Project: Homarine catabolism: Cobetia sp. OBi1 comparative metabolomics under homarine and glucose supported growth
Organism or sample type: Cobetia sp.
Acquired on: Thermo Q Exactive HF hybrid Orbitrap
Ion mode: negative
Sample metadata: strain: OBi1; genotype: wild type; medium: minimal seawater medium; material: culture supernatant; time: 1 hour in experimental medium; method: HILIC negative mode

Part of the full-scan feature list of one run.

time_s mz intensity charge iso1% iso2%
564 133.991 6.4e4 - - -
565 131.035 5.1e5 - - -
565 130.040 3.7e5 - - -
565 90.009 1.5e5 - - -
565 161.083 1.4e5 - - -
565 201.077 1.2e5 - - -
565 164.082 1.0e5 - - -
565 200.997 8.5e4 - - -
565 203.489 7.3e4 - - -
566 156.996 6.6e4 - - -
567 181.059 1.1e5 - - -
567 292.089 9.7e4 - - -
567 227.058 7.2e4 - - -
568 172.007 6.3e4 - - -
569 305.124 1.5e5 - - -
569 227.171 1.1e5 - - -
569 206.163 1.0e5 - - -
569 201.088 7.4e4 - - -
569 391.909 6.4e4 - - -
570 315.033 2.1e5 - - -
570 401.148 8.2e4 - - -
571 490.036 6.4e4 - - -
572 128.034 9.5e4 - - -
573 133.040 7.6e4 - - -
573 82.960 6.0e4 - - -
574 199.007 1.2e5 - - -
574 108.039 7.6e4 - - -
574 119.024 6.0e4 - - -
575 77.968 2.4e5 - - -
575 491.031 5.9e4 - - -
576 87.019 1.9e5 - - -
576 118.050 9.8e4 - - -
577 116.959 6.6e4 - - -
578 288.910 8.6e4 - - -
578 110.043 6.6e4 - - -
578 127.050 6.5e4 - - -
579 116.024 7.4e4 - - -
579 109.941 6.5e4 - - -
580 229.018 5.4e5 - - -
581 76.987 1.7e5 - - -
581 114.004 3.6e5 - - -
581 184.020 1.0e5 - - -
581 168.050 6.3e4 - - -
583 61.036 6.6e4 - - -
583 216.089 5.9e4 - - -
584 227.057 8.7e4 - - -
585 146.024 9.6e4 - - -
585 134.972 8.5e4 - - -
585 227.202 7.7e4 - - -
586 299.066 6.7e4 - - -
586 96.969 6.2e4 - - -
586 164.035 6.1e4 - - -
587 191.093 1.0e5 - - -
587 165.040 1.0e5 - - -
587 69.008 9.0e4 - - -
588 155.946 2.9e5 - - -
588 217.035 1.4e5 - - -
590 133.051 4.6e5 - - -
590 150.066 3.9e5 - - -
590 116.024 1.7e5 - - -
590 133.059 1.3e5 - - -
590 158.072 1.2e5 - - -
590 191.057 8.5e4 - - -
590 239.105 7.8e4 - - -
590 120.019 7.3e4 - - -
590 129.055 6.7e4 - - -
590 188.057 6.7e4 - - -
591 207.992 4.5e5 - - -
591 197.999 1.4e5 - - -
591 135.030 7.6e4 - - -
592 94.029 1.1e5 - - -
592 150.030 9.0e4 - - -
592 158.016 6.8e4 - - -
593 175.061 4.2e5 - - -
593 225.089 1.4e5 - - -
593 183.067 1.1e5 - - -
593 200.094 1.0e5 - - -
593 129.030 9.0e4 - - -
593 196.062 8.3e4 - - -
593 108.039 7.6e4 - - -
594 61.027 8.9e4 - - -
594 100.003 7.3e4 - - -
595 210.078 1.3e5 - - -
595 119.060 1.2e5 - - -
595 161.082 1.1e5 - - -
595 89.013 1.0e5 - - -
595 174.078 1.0e5 - - -
595 200.997 7.8e4 - - -
595 142.040 7.6e4 - - -
595 71.013 7.2e4 - - -
595 172.007 6.7e4 - - -
595 82.029 5.2e5 - - -
595 105.045 4.7e5 - - -
595 159.067 3.7e5 - - -
595 186.078 3.2e5 - - -
595 65.997 3.1e5 - - -
595 173.046 1.6e5 - - -
595 134.071 1.4e5 - - -
595 162.078 1.0e5 - - -
595 127.050 7.9e4 - - -
596 82.040 5.2e5 - - -
596 68.013 5.0e5 - - -
596 131.035 5.0e5 - - -
596 148.051 4.6e5 - - -
596 163.062 4.2e5 - - -
596 157.051 4.1e5 - - -
596 66.009 3.9e5 - - -
596 150.066 3.4e5 - - -
596 147.067 3.4e5 - - -
596 107.043 3.3e5 - - -
596 122.035 2.9e5 - - -
596 124.051 2.7e5 - - -
596 110.035 2.7e5 - - -
596 90.009 2.1e5 - - -
596 108.019 2.0e5 - - -
596 172.062 1.9e5 - - -
596 184.063 1.4e5 - - -
596 185.083 1.3e5 - - -
596 119.024 1.3e5 - - -
596 174.067 1.3e5 - - -
596 146.035 1.2e5 - - -
596 203.093 1.2e5 - - -
596 164.082 1.1e5 - - -
596 152.046 1.1e5 - - -
596 165.078 1.1e5 - - -
596 158.046 1.1e5 - - -
596 135.056 1.1e5 - - -
596 164.046 1.0e5 - - -
596 76.987 9.6e4 - - -
596 204.089 8.2e4 - - -
596 230.105 7.1e4 - - -
596 166.062 6.6e4 - - -
597 130.040 5.2e5 - - -
597 118.040 4.8e5 - - -
597 149.046 2.1e5 - - -
597 133.040 1.2e5 - - -
597 201.078 1.1e5 - - -
597 93.018 6.2e4 - - -
598 117.091 9.0e4 - - -
598 215.068 7.9e4 - - -
599 162.960 7.1e4 - - -
600 257.013 4.0e5 - - -
600 242.997 8.4e4 - - -
600 168.050 7.6e4 - - -
600 415.029 6.1e4 - - -
600 79.956 6.0e4 - - -
601 191.507 7.7e4 - - -
601 154.061 7.1e4 - - -
602 258.922 9.0e4 - - -
603 227.058 9.5e4 - - -
603 123.019 7.6e4 - - -
604 122.035 2.0e5 - - -
604 84.044 7.1e4 - - -
605 227.202 7.3e4 - - -
606 283.630 8.8e4 - - -
607 227.168 1.1e5 - - -
607 61.004 6.6e4 - - -
608 234.933 1.4e5 - - -
609 293.892 1.1e5 - - -
609 165.040 7.0e4 - - -
609 497.174 6.7e4 - - -
610 194.940 4.1e5 - - -
610 71.013 7.4e4 - - -
610 239.140 6.5e4 - - -
611 61.017 1.4e5 - - -
612 61.027 1.0e5 - - -
613 129.055 8.8e4 - - -
614 172.062 1.9e5 - - -
614 228.089 8.0e4 - - -
614 200.997 7.2e4 - - -
615 203.997 2.2e5 - - -
615 174.078 9.8e4 - - -
615 248.080 8.3e4 - - -
615 154.062 8.1e4 - - -
616 567.013 6.0e4 - - -
617 72.992 1.0e5 - - -
619 155.059 5.3e5 - - -
619 183.067 1.2e5 - - -
619 119.024 1.1e5 - - -
620 162.960 7.8e4 - - -
620 177.041 6.5e4 - - -
620 300.904 6.4e4 - - -
620 160.051 1.2e5 - - -
620 242.997 1.1e5 - - -
622 93.033 2.2e5 - - -
623 89.013 1.3e5 - - -
623 120.019 8.1e4 - - -
624 61.986 9.3e4 - - -
624 135.035 8.2e4 - - -
624 93.018 8.2e4 - - -
624 172.007 8.1e4 - - -
624 294.889 7.6e4 - - -
624 63.961 7.6e4 - - -
625 118.040 4.1e5 - - -
625 185.083 1.2e5 - - -
625 188.093 1.0e5 - - -
625 200.057 7.1e4 - - -
625 239.105 6.7e4 - - -
625 197.999 5.9e4 - - -
626 120.056 5.2e5 - - -
626 111.055 4.0e5 - - -
626 122.035 3.3e5 - - -
626 89.023 8.6e4 - - -
626 84.027 8.2e4 - - -
627 66.009 3.9e5 - - -
627 141.000 2.9e5 - - -
627 114.004 2.6e5 - - -
627 191.093 1.2e5 - - -
627 96.008 1.2e5 - - -
627 160.062 9.2e4 - - -
627 88.039 8.5e4 - - -
627 188.057 8.2e4 - - -
627 354.866 7.4e4 - - -
628 117.928 1.3e5 - - -
628 147.029 6.5e4 - - -
630 65.997 3.3e5 - - -
630 108.019 2.3e5 - - -
630 76.987 1.8e5 - - -
630 146.035 1.5e5 - - -
630 111.019 1.5e5 - - -
630 94.029 1.5e5 - - -
630 69.008 1.4e5 - - -
630 165.078 1.3e5 - - -
630 227.167 1.3e5 - - -
630 104.024 1.1e5 - - -
630 193.073 1.0e5 - - -
630 135.030 9.5e4 - - -
630 162.078 9.3e4 - - -
630 150.030 9.1e4 - - -
630 129.055 7.4e4 - - -
631 402.983 1.3e5 - - -
631 227.164 1.2e5 - - -
631 167.057 8.1e4 - - -
631 152.035 6.4e4 - - -
632 186.078 4.3e5 - - -
632 90.009 2.1e5 - - -
632 108.056 1.5e5 - - -
632 158.047 1.3e5 - - -
632 135.067 1.1e5 - - -
632 164.046 9.0e4 - - -
632 154.061 8.6e4 - - -
632 100.003 7.9e4 - - -
632 205.073 7.1e4 - - -
632 230.105 6.3e4 - - -
633 109.941 6.2e4 - - -
633 196.062 7.8e4 - - -
633 227.202 6.5e4 - - -
634 117.091 8.6e4 - - -
634 184.020 7.8e4 - - -
634 215.083 6.5e4 - - -
635 480.961 1.1e5 - - -
636 283.630 8.4e4 - - -
636 158.016 7.0e4 - - -
637 127.050 1.1e5 - - -
637 61.027 8.6e4 - - -
638 146.024 8.5e4 - - -
638 490.036 7.6e4 - - -
638 172.007 6.9e4 - - -
639 91.058 3.5e5 - - -
639 145.061 3.3e5 - - -
640 350.044 1.5e5 - - -
640 227.057 1.1e5 - - -
640 181.014 9.8e4 - - -
641 71.013 7.6e4 - - -
642 525.007 1.3e5 - - -
643 121.029 3.0e5 - - -
643 373.024 2.8e5 - - -
643 249.970 1.2e5 - - -
644 161.045 2.3e5 - - -
644 429.019 1.3e5 - - -
644 89.013 8.6e4 - - -
644 94.992 1.2e5 - - -
644 220.976 8.7e4 - - -
644 136.936 8.5e4 - - -
644 336.328 8.3e4 - - -
645 156.056 8.8e4 - - -
646 157.011 1.0e5 - - -
646 108.039 9.0e4 - - -
646 162.078 7.8e4 - - -
646 490.036 6.8e4 - - -
647 122.035 4.3e5 - - -
647 66.009 3.9e5 - - -
647 124.051 3.4e5 - - -
647 108.019 2.2e5 - - -
647 184.063 1.3e5 - - -
647 135.056 1.2e5 - - -
647 72.992 1.2e5 - - -
647 152.046 1.2e5 - - -
647 227.163 1.1e5 - - -
647 164.082 1.1e5 - - -
647 139.050 9.6e4 - - -
647 174.078 9.2e4 - - -
647 200.997 9.2e4 - - -
647 158.047 8.8e4 - - -
647 160.062 8.5e4 - - -
647 166.061 7.2e4 - - -
647 166.022 6.5e4 - - -
648 207.992 1.4e5 - - -
649 177.078 2.9e5 - - -
649 67.029 2.2e5 - - -
649 172.062 1.8e5 - - -
649 76.987 1.4e5 - - -
649 111.970 1.2e5 - - -
649 191.093 1.1e5 - - -
649 135.067 9.2e4 - - -
649 142.040 7.2e4 - - -
650 121.051 5.4e5 - - -
650 136.051 5.0e5 - - -
650 148.051 4.4e5 - - -
650 163.062 4.4e5 - - -
650 157.051 4.4e5 - - -
650 133.051 3.8e5 - - -
650 95.024 3.3e5 - - -
650 110.035 3.2e5 - - -
650 159.067 3.2e5 - - -
650 107.024 3.1e5 - - -
650 162.067 2.9e5 - - -
650 189.078 2.9e5 - - -
650 147.067 2.9e5 - - -
650 138.066 2.4e5 - - -
650 97.040 2.0e5 - - -
650 69.008 1.8e5 - - -
650 173.046 1.7e5 - - -
650 216.089 1.6e5 - - -
650 190.073 1.5e5 - - -
650 161.083 1.5e5 - - -
650 200.094 1.3e5 - - -
650 225.089 1.3e5 - - -
650 84.019 1.2e5 - - -
650 119.061 1.2e5 - - -
650 203.093 1.1e5 - - -
650 196.063 1.0e5 - - -
650 138.030 9.9e4 - - -
650 123.019 8.6e4 - - -
650 188.057 6.9e4 - - -
650 115.050 6.9e4 - - -
651 174.962 1.6e5 - - -
651 210.079 1.4e5 - - -
651 215.068 1.4e5 - - -
651 204.089 9.0e4 - - -
652 130.040 5.1e5 - - -
652 131.036 5.0e5 - - -
652 171.067 4.9e5 - - -
652 146.072 2.1e5 - - -
652 114.019 2.1e5 - - -
652 119.024 1.3e5 - - -
652 116.024 1.3e5 - - -
652 183.067 1.2e5 - - -
652 206.163 1.0e5 - - -
652 243.100 8.4e4 - - -
652 135.035 7.0e4 - - -
652 120.019 6.5e4 - - -
653 174.067 9.1e4 - - -
653 299.066 8.0e4 - - -
653 123.953 6.2e4 - - -
654 210.932 7.5e4 - - -
654 114.934 6.6e4 - - -
655 235.122 1.3e5 - - -
655 336.328 6.1e4 - - -
656 242.997 3.1e5 - - -
656 61.017 1.1e5 - - -
656 61.036 8.6e4 - - -
656 72.992 6.5e4 - - -
656 93.017 5.8e4 - - -
657 162.960 7.7e4 - - -
658 71.013 7.4e4 - - -
660 113.023 9.0e4 - - -
660 174.078 6.8e4 - - -
661 157.061 4.1e5 - - -
661 102.055 3.8e5 - - -
661 234.932 1.3e5 - - -
661 216.089 1.2e5 - - -
661 119.024 9.5e4 - - -
661 160.062 8.2e4 - - -
661 198.992 6.9e4 - - -
662 104.034 1.9e5 - - -
662 166.061 6.1e4 - - -
663 341.993 1.0e5 - - -
663 332.885 6.9e4 - - -
664 228.089 9.6e4 - - -
664 93.017 7.1e4 - - -
668 406.127 9.1e4 - - -
668 61.027 8.7e4 - - -
668 208.020 8.5e4 - - -
668 215.083 8.5e4 - - -
668 172.007 7.1e4 - - -
668 129.055 6.7e4 - - -
668 200.997 6.7e4 - - -
670 168.027 3.1e5 - - -
670 397.989 2.1e5 - - -
670 320.012 1.7e5 - - -
671 210.932 7.3e4 - - -
672 61.017 7.4e4 - - -
673 196.062 1.0e5 - - -
674 413.054 1.1e5 - - -
674 391.909 9.5e4 - - -
674 239.140 7.2e4 - - -
675 101.035 5.9e4 - - -
676 89.013 9.4e4 - - -
676 336.328 7.0e4 - - -
